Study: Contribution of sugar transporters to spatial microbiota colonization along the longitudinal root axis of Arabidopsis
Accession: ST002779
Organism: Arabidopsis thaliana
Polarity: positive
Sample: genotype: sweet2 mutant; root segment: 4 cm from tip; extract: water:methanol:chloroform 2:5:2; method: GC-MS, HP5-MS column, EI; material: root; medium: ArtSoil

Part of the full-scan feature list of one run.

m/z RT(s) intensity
190.0 374 5.2e4
149.1 374 2.8e4
66.0 374 2.0e4
133.0 374 1.7e4
88.0 374 1.2e4
219.1 374 2.1e4
117.0 379 1.7e4
173.1 380 4.1e4
177.0 383 1.1e4
201.1 388 1.2e4
154.0 395 1.1e4
83.1 398 1.9e4
159.1 398 1.2e4
117.0 398 1.1e4
201.1 398 6.1e4
145.0 398 1.2e4
71.1 398 5.4e4
85.1 398 3.5e4
113.1 398 1.9e4
84.1 398 1.7e4
70.1 398 1.6e4
187.1 401 8.0e4
75.0 401 6.9e4
103.0 401 4.9e4
116.1 402 8.2e4
71.1 402 2.1e4
85.1 402 1.3e4
102.1 412 1.5e4
124.1 413 1.2e4
122.1 413 1.2e4
169.1 413 4.7e4
154.1 413 3.9e4
83.1 413 3.9e4
97.1 413 3.9e4
87.1 413 2.0e4
139.1 413 1.7e4
126.0 413 1.5e4
82.1 413 1.5e4
96.1 413 1.3e4
281.0 415 2.5e4
126.1 417 1.6e4
169.1 417 4.4e4
154.1 417 4.1e4
83.1 417 3.9e4
97.1 417 3.9e4
87.1 417 1.9e4
139.1 417 1.7e4
82.1 417 1.4e4
96.1 417 1.3e4
124.1 417 1.1e4
81.1 417 1.1e4
251.1 419 1.1e4
84.1 420 7.3e4
265.1 420 5.8e4
226.1 420 4.3e4
183.1 420 3.6e4
142.1 420 2.1e4
211.1 420 1.9e4
152.0 425 7.9e4
167.1 425 2.7e4
73.1 428 1.5e6
86.0 428 2.0e5
72.1 428 1.7e5
100.0 428 1.6e5
131.0 428 1.6e5
89.0 428 1.5e5
103.0 428 1.3e5
117.0 428 5.6e4
132.0 428 5.5e4
119.0 428 4.9e4
70.0 428 3.8e4
115.0 428 2.6e4
118.0 428 2.1e4
175.0 428 1.9e4
61.0 428 1.5e4
144.0 428 1.4e4
158.0 428 1.1e4
147.1 428 2.6e6
133.0 428 8.6e5
220.1 428 6.9e5
235.1 428 6.6e5
146.1 428 3.7e5
160.0 428 2.2e5
205.1 428 1.2e5
190.1 428 1.1e5
174.0 428 7.4e4
163.0 428 4.5e4
66.0 428 2.3e4
116.0 428 1.9e4
71.1 428 1.5e4
188.0 428 1.1e4
267.0 429 5.1e4
355.1 430 6.1e4
155.0 430 3.0e4
71.1 433 2.0e4
86.1 437 1.6e4
71.1 440 1.7e4
85.1 440 1.3e4
117.0 444 1.2e4
187.1 444 2.0e4
180.1 448 4.2e4
165.0 448 1.5e4
281.0 451 2.2e5
73.1 451 8.8e4
265.0 451 2.4e4
207.0 451 2.2e4
249.0 451 1.4e4
369.1 451 8.4e4
86.1 451 1.2e4
241.0 454 4.9e4
132.1 461 3.3e5
73.1 461 2.1e5
89.0 461 4.3e4
211.0 462 1.1e4
71.1 464 2.2e5
85.1 464 1.5e5
70.1 464 4.7e4
170.2 464 3.9e4
99.1 464 3.6e4
84.1 464 3.5e4
98.1 464 3.3e4
127.1 464 2.9e4
113.1 464 2.6e4
112.1 464 2.4e4
126.1 464 1.6e4
83.1 464 1.4e4
141.1 464 1.3e4
85.1 472 1.6e4
71.1 474 2.6e4
228.1 476 2.5e5
73.1 476 1.7e5
184.0 476 1.1e5
134.0 476 7.6e4
110.0 476 6.5e4
285.1 476 1.1e4
72.1 476 1.1e4
281.0 478 3.3e4
117.0 478 1.1e4
71.1 479 2.4e4
85.1 479 1.8e4
144.1 480 7.4e4
218.1 480 1.7e4
169.0 482 1.4e4
193.1 482 1.1e4
133.1 483 1.8e4
147.1 490 2.6e5
281.0 490 2.0e5
73.1 490 8.3e4
207.0 490 2.3e4
265.0 490 2.0e4
369.1 490 6.7e4
189.1 490 3.1e4
249.0 490 1.2e4
171.1 490 3.3e4
73.1 497 9.3e4
117.1 497 4.9e4
116.1 497 2.3e4
180.1 497 1.6e4
103.0 497 1.2e4
131.1 497 6.1e4
85.1 498 2.1e4
179.0 500 5.5e4
105.0 500 2.8e4
135.0 500 2.6e4
110.0 500 1.1e4
71.1 501 3.1e4
66.0 505 2.2e4
64.1 505 1.3e4
133.1 505 1.1e4
129.1 505 1.1e4
175.1 506 9.9e5
190.1 506 1.8e5
91.0 506 4.1e4
65.1 506 2.9e4
117.1 506 2.8e4
80.0 506 2.5e4
115.0 506 2.4e4
119.1 506 2.1e4
105.1 506 1.8e4
159.1 506 1.5e4
128.0 506 1.5e4
84.1 507 1.2e4
85.1 507 5.2e4
71.1 507 3.8e4
99.1 507 1.5e4
201.1 508 3.9e4
131.1 510 2.7e4
84.1 511 1.6e4
174.1 514 2.8e5
73.1 514 6.8e4
100.0 514 2.9e4
86.0 514 2.4e4
133.0 514 1.3e4
158.1 517 2.4e4
127.1 518 2.5e4
71.1 519 9.2e4
85.1 519 7.6e4
113.1 519 2.1e4
99.1 519 2.0e4
70.1 519 1.9e4
